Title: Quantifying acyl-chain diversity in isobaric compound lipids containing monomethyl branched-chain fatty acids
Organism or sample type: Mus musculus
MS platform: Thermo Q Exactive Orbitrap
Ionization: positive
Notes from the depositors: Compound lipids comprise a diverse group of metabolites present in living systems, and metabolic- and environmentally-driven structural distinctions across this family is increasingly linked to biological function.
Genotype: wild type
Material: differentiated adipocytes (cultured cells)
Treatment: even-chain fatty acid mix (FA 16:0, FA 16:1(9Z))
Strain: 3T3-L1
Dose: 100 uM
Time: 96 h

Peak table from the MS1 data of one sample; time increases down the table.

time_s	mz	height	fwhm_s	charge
1579	803.7476	7.7e5	9	-
1579	908.7719	7.3e5	7	-
1579	206.4418	6.4e5	9	-
1580	575.5026	2.4e6	16	1
1580	206.1910	1.3e6	9	-
1580	537.4875	1.2e6	9	-
1581	845.6978	3.6e6	9	1
1582	888.7994	3.3e6	9	1
1582	521.4922	3.3e6	9	1
1582	535.5077	2.5e6	10	1
1582	824.8959	1.6e6	6	-
1582	778.7359	9.4e5	8	-
1583	777.7315	1.2e6	9	-
1583	1073.9506	5.1e5	12	-
1583	536.4750	3.8e5	4	-
1584	858.7895	7.8e5	27	1
1584	799.7147	7.2e5	7	1
1584	535.4722	6.5e5	9	-
1584	732.5519	4.2e5	4	-
1584	766.6907	3.7e5	7	-
1585	846.7530	3.1e6	6	1
1585	834.7512	3.1e6	6	1
1585	818.7228	2.6e6	6	1
1585	794.7221	2.6e6	5	1
1585	808.7370	2.4e6	7	1
1585	874.7843	2.4e6	5	1
1585	811.7575	2.1e6	7	-
1585	796.7347	1.9e6	9	-
1585	806.7225	1.6e6	7	1
1585	792.7077	1.3e6	6	1
1585	832.7353	1.3e6	10	1
1585	1676.4889	7.1e5	4	1
1585	780.7055	5.2e5	4	-
1585	900.7986	4.7e5	4	-
1585	547.4712	3.9e5	8	-
1585	872.7669	3.8e5	6	-
1586	897.7270	4.0e5	6	-
1587	768.7427	2.5e6	6	1
1587	509.4921	1.4e6	9	1
1587	495.4763	1.4e6	7	1
1587	1060.9467	3.4e5	23	-
1588	240.2681	1.2e6	9	-
1588	811.7151	6.5e5	7	1
1588	894.7981	3.7e5	4	-
1589	921.7883	1.0e6	9	1
1589	942.8453	9.5e5	12	1
1590	523.4721	2.0e6	12	1
1590	780.7431	1.7e6	6	1
1590	915.7763	7.4e5	8	1
1590	940.8300	5.8e5	9	1
1590	986.9098	5.7e5	9	1
1590	938.8499	3.9e5	5	1
1590	1702.5016	3.8e5	9	1
1590	944.8606	7.1e5	11	1
1590	972.8940	5.0e5	14	1
1590	958.8778	4.2e5	11	1
1590	422.3259	3.4e5	11	-
1591	843.7407	2.1e6	8	1
1591	914.8153	1.7e6	7	1
1591	760.5841	4.6e5	4	-
1591	617.5496	4.3e5	9	1
1591	827.7097	3.4e5	4	-
1592	913.8367	4.7e5	8	-
1592	859.7150	4.1e5	7	1
1592	953.7297	3.9e5	5	-
1592	816.7573	3.5e5	6	-
1593	946.8786	3.6e6	9	1
1593	974.9100	3.2e6	8	1
1593	932.8629	3.0e6	9	1
1593	911.7473	1.7e6	7	1
1593	889.7616	1.4e6	7	-
1593	867.7774	1.0e6	3	1
1593	1768.5540	6.1e5	5	1
1593	611.5394	6.1e5	8	1
1593	843.7790	3.8e5	9	1
1594	537.5236	1.9e6	7	1
1594	589.5545	1.4e6	9	1
1594	954.8447	1.1e6	10	1
1594	604.5372	4.2e5	11	-
1596	1742.5395	9.3e5	7	1
1596	954.7334	3.4e5	7	1
1596	936.8382	3.2e5	10	1
1596	937.7443	3.3e5	8	-
1596	952.8319	3.2e5	6	1
1597	369.3509	4.0e5	11	1
1598	1716.5236	3.6e6	6	1
1598	605.5500	9.3e5	10	1
1598	1686.5161	5.9e5	7	1
1598	216.1988	4.0e5	10	-
1598	1711.5647	3.3e5	7	1
1599	817.7639	2.9e6	8	1
1599	862.8210	1.2e6	14	1
1599	904.8696	9.3e5	8	1
1600	885.7302	2.9e6	10	1
1600	864.8710	1.4e6	8	1
1600	896.8080	1.3e6	7	1
1600	864.9130	9.2e5	8	1
1600	918.8847	6.4e5	6	1
1600	589.5186	5.4e5	13	1
1600	841.7533	4.0e5	9	-
1600	933.7873	3.5e5	8	-
1601	576.5065	6.4e5	11	-
1601	927.7138	4.3e5	10	1
1602	846.7905	1.6e6	10	1
1602	1685.5502	4.6e5	3	-
1602	876.8369	4.3e5	11	1
1603	1690.5090	2.0e6	6	1
1603	881.8341	3.3e6	10	1
1603	859.7142	2.2e6	9	1
1603	1664.4934	2.0e6	7	1
1603	579.5345	1.4e6	10	1
1603	549.5221	1.2e6	11	1
1603	872.8049	7.5e5	9	1
1603	907.7723	5.7e5	9	-
1603	869.8226	5.2e5	10	-
1603	1660.4997	4.8e5	8	1
1603	1659.5334	4.2e5	5	-
1603	901.6993	3.7e5	8	-
1603	209.6950	3.3e5	8	-
1604	840.7076	3.5e5	6	-
1605	806.7225	3.9e6	3	1
1605	874.7830	3.5e6	3	1
1605	796.7366	2.5e6	3	1
1605	810.7511	2.5e6	6	-
1605	860.7680	2.1e6	3	1
1605	832.7390	2.1e6	3	1
1605	760.5838	1.1e6	5	-
1605	780.7056	1.0e6	5	-
1605	766.6905	8.6e5	5	1
1605	888.7995	6.9e5	5	1
1605	827.7085	6.4e5	3	-
1605	547.4712	6.2e5	3	-
1605	782.7220	6.0e5	3	-
1605	826.6974	5.8e5	5	-
1605	732.5526	5.6e5	4	-
1605	764.6743	5.5e5	5	-
1605	768.7049	5.2e5	3	-
1605	855.7380	4.8e5	4	-
1605	778.6910	4.3e5	5	-
1605	664.4573	4.2e5	10	-
1606	1634.4821	1.1e6	7	1
1607	878.8530	1.7e6	8	1
1607	837.8078	1.4e6	13	-
1607	850.8213	1.2e6	7	1
1607	892.8691	1.1e6	9	1
1607	829.7028	4.8e5	8	1
1607	911.7280	3.4e5	9	-
1608	820.7752	3.7e6	7	1
1608	563.5044	2.3e6	16	1
1608	1074.9625	8.3e5	20	1
1609	956.8631	1.2e6	30	1
1609	1100.9785	5.3e5	31	1
1609	523.5079	2.6e6	8	1
1609	1079.9175	3.8e5	17	1
1610	787.7144	1.8e6	7	1
1610	765.7325	1.7e6	8	1
1610	935.8035	1.6e6	10	1
1610	523.4720	1.3e6	8	1
1610	852.8361	5.9e5	4	1
1610	884.7686	5.2e5	6	-
1610	825.7301	3.8e5	7	1
1610	1014.9415	3.7e5	10	1
1611	858.7934	6.4e5	7	1
1611	824.8057	4.3e5	6	1
1611	866.8523	3.7e5	5	1
1611	972.8948	3.6e5	12	1
1612	794.7593	1.9e6	8	1
1612	537.4885	1.6e6	16	1
1612	1000.9257	5.2e5	10	1
1612	959.8812	4.8e5	11	-
1612	924.8373	4.6e5	9	1
1612	240.2682	4.4e5	11	-
1613	429.2396	4.8e5	13	1
1614	857.7562	7.6e5	9	-
1614	954.8479	7.1e5	8	1
1614	986.9096	5.2e5	11	1
1614	631.5647	3.9e5	10	1
1615	854.8077	2.5e6	9	-
1615	928.8322	2.1e6	7	1
1616	974.9107	3.8e6	9	1
1616	960.8945	3.3e6	9	1
1616	988.9258	2.9e6	8	1
1616	946.8785	2.6e6	8	1
1616	925.7613	1.7e6	8	1
1616	874.8228	9.1e5	7	1
1616	1796.5841	4.6e5	6	1
1616	967.7445	3.2e5	8	1
1617	898.8214	1.4e6	7	1
1618	936.8380	5.6e5	7	1
1619	1770.5701	8.9e5	6	1
1620	575.5390	1.1e6	10	1
1620	853.7625	5.7e5	6	1
1620	1048.9483	3.5e5	23	-
1621	899.7452	2.4e6	10	1
1621	912.8347	1.1e6	11	1
1621	589.5549	5.6e5	9	1
1621	1739.5989	3.9e5	6	1
1622	836.7689	3.2e6	6	-
1622	1744.5552	2.0e6	7	1
1622	835.7570	1.3e6	7	-
